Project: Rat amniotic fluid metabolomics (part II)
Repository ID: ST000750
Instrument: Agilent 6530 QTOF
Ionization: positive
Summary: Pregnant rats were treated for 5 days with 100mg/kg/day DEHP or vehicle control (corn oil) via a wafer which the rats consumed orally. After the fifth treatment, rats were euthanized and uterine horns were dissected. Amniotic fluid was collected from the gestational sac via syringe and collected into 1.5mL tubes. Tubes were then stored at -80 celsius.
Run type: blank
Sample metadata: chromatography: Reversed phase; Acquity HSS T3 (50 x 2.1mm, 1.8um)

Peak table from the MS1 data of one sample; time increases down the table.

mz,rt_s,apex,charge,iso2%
279.646,1340,5.6e3,-,-
984.680,1340,4.5e3,1,-
158.012,1340,4.4e3,-,-
316.665,1340,4.0e3,-,-
577.367,1340,3.9e3,-,-
487.342,1340,2.4e4,1,-
167.013,1340,2.0e4,-,-
304.655,1340,1.9e4,2,-
385.293,1340,1.7e4,1,-
489.354,1340,1.7e4,1,21
140.995,1340,1.3e4,-,-
309.238,1340,1.1e4,-,-
305.245,1340,9.9e3,-,-
376.318,1340,8.3e3,-,-
116.986,1340,8.2e3,-,-
321.241,1340,7.7e3,-,-
503.321,1340,7.0e3,-,-
443.333,1340,6.0e3,-,-
291.162,1340,5.8e3,-,-
465.356,1340,5.7e3,-,-
335.257,1340,5.6e3,-,-
387.258,1340,5.4e3,-,-
129.979,1340,5.3e3,-,-
559.389,1340,5.1e3,-,-
431.292,1340,5.0e3,-,-
500.828,1340,4.8e3,2,-
413.267,1340,4.8e3,-,-
323.252,1340,4.6e3,-,-
433.299,1340,4.2e3,-,-
110.008,1340,3.7e3,-,-
459.315,1340,3.7e3,-,-
429.317,1341,2.5e4,1,-
507.363,1341,1.6e4,-,-
506.356,1341,1.2e4,-,-
531.360,1341,1.0e4,-,-
539.307,1341,6.8e3,2,-
449.356,1341,6.1e3,-,-
365.194,1341,5.4e3,-,-
283.634,1341,5.4e3,-,-
365.263,1341,4.4e3,-,-
536.323,1341,3.6e3,2,-
327.232,1341,1.8e4,-,-
473.345,1341,1.7e4,1,-
553.328,1341,1.1e4,2,-
537.313,1341,9.3e3,2,-
539.311,1341,8.4e3,2,-
513.834,1341,6.2e3,-,-
443.769,1341,6.0e3,-,-
322.632,1341,5.6e3,2,-
512.828,1341,5.3e3,-,-
514.344,1341,4.5e3,-,-
788.993,1342,2.0e4,2,-
373.870,1342,7.1e3,-,-
272.665,1342,7.0e3,-,-
282.159,1342,5.2e3,-,-
533.833,1342,4.4e3,-,-
583.304,1342,4.3e3,2,-
517.372,1342,1.3e4,-,-
288.642,1342,1.1e4,-,-
547.651,1342,7.7e3,-,-
626.456,1342,6.5e3,1,-
542.831,1343,1.8e4,2,-
810.989,1343,1.8e4,2,-
805.006,1343,1.6e4,2,-
549.320,1343,1.0e4,2,-
548.816,1343,6.6e3,-,-
809.987,1343,6.2e3,2,-
835.994,1343,6.1e3,2,-
288.142,1343,5.7e3,-,-
780.979,1343,1.9e4,2,-
561.393,1343,1.2e4,-,-
502.294,1344,2.4e4,-,-
552.318,1344,2.3e4,2,-
290.640,1344,2.1e4,2,-
282.651,1344,1.1e4,2,-
605.422,1344,9.9e3,-,-
649.449,1344,8.5e3,1,-
547.986,1344,6.5e3,-,-
562.309,1344,4.1e3,-,-
240.100,1344,3.9e3,-,-
606.309,1344,2.8e4,1,-
259.633,1344,2.1e4,-,-
521.317,1344,9.6e3,-,-
693.477,1344,6.3e3,1,-
374.207,1344,5.1e3,-,-
617.276,1344,5.0e3,1,-
791.983,1344,4.5e3,2,-
624.283,1344,3.8e3,-,-
560.311,1345,1.2e4,-,-
416.773,1345,8.2e3,-,-
737.495,1345,4.8e3,-,-
291.641,1345,4.7e3,2,-
446.790,1345,4.4e3,1,-
554.327,1345,4.2e3,2,-
546.816,1345,4.0e3,-,-
796.500,1345,1.4e4,2,-
280.262,1345,5.4e3,-,-
429.779,1345,3.9e3,-,-
533.342,1346,2.5e4,-,-
413.732,1346,9.6e3,-,-
790.501,1346,6.4e3,1,-
806.486,1346,5.6e3,1,61
570.334,1346,5.5e3,-,-
521.821,1346,5.2e3,-,-
529.821,1346,5.2e3,-,-
774.990,1346,5.0e3,2,-
794.501,1346,4.6e3,2,-
476.798,1346,4.6e3,-,-
666.420,1346,4.1e3,-,-
782.990,1346,3.9e3,1,-
783.502,1346,3.8e3,2,-
788.508,1346,2.3e4,-,-
394.758,1346,2.2e4,2,-
674.417,1346,7.1e3,-,-
596.353,1346,5.4e3,-,-
431.271,1346,5.1e3,-,-
300.287,1346,3.9e3,-,-
527.830,1346,3.8e3,-,-
495.371,1347,2.7e4,-,-
326.165,1347,1.7e4,-,-
373.753,1347,1.7e4,-,-
499.310,1347,1.5e4,2,-
313.170,1347,1.4e4,1,-
154.599,1347,1.2e4,-,-
566.332,1347,8.4e3,2,-
746.496,1347,8.0e3,-,-
485.325,1347,7.7e3,-,-
517.361,1347,7.7e3,-,-
469.318,1347,7.4e3,-,-
328.159,1347,7.2e3,-,-
564.305,1347,6.4e3,-,-
479.350,1347,6.2e3,-,-
365.193,1347,5.7e3,-,-
175.113,1347,5.4e3,-,-
501.832,1347,5.0e3,-,-
371.188,1347,5.0e3,-,-
760.482,1347,5.0e3,-,-
299.189,1347,4.8e3,-,-
322.267,1347,4.2e3,-,-
319.228,1347,4.1e3,-,-
262.170,1347,4.0e3,-,-
289.150,1347,3.9e3,-,-
500.320,1347,3.8e3,-,-
327.176,1347,3.7e3,-,-
305.663,1347,2.0e4,2,-
238.627,1347,1.9e4,-,-
561.408,1347,1.8e4,1,-
465.355,1347,1.6e4,1,-
460.287,1347,1.3e4,-,-
473.331,1347,1.2e4,-,-
521.831,1347,4.7e3,-,-
509.831,1347,4.4e3,-,-
457.318,1347,3.7e3,-,-
659.384,1347,3.7e3,-,-
514.334,1348,1.4e4,2,-
401.269,1348,9.4e3,1,-
388.758,1348,9.3e3,2,-
536.347,1348,8.1e3,-,-
457.793,1348,7.8e3,-,-
425.357,1348,6.0e3,-,-
776.504,1348,5.5e3,1,-
437.313,1348,5.4e3,-,-
458.302,1348,5.3e3,-,-
425.280,1348,5.0e3,-,-
728.446,1348,4.5e3,1,-
295.226,1348,4.3e3,-,-
197.120,1348,1.7e4,-,-
355.283,1348,9.8e3,-,-
451.794,1348,8.8e3,-,-
283.642,1348,7.9e3,-,-
284.641,1348,6.5e3,2,-
304.156,1348,6.2e3,-,-
507.833,1348,4.6e3,-,-
998.688,1348,4.0e3,-,-
560.837,1348,4.0e3,-,-
529.334,1349,2.8e4,2,-
357.211,1349,4.0e3,-,-
512.464,1349,2.5e4,-,-
256.264,1349,1.9e4,-,-
311.305,1349,1.8e4,1,-
419.767,1349,1.8e4,2,-
359.155,1349,1.1e4,-,-
426.271,1349,1.1e4,-,-
459.313,1349,1.1e4,-,-
171.094,1349,6.8e3,-,-
826.528,1349,6.6e3,1,-
431.772,1349,6.6e3,-,-
398.760,1349,6.5e3,-,-
431.262,1349,6.4e3,-,-
432.270,1349,6.4e3,-,-
278.245,1349,5.6e3,-,-
470.800,1349,4.7e3,-,-
474.334,1349,4.0e3,-,-
427.284,1349,3.8e3,-,-
508.829,1349,3.7e3,-,-
515.356,1350,2.3e4,-,-
619.407,1350,1.5e4,1,-
411.770,1350,1.4e4,2,-
515.835,1350,9.0e3,1,-
406.760,1350,8.2e3,-,-
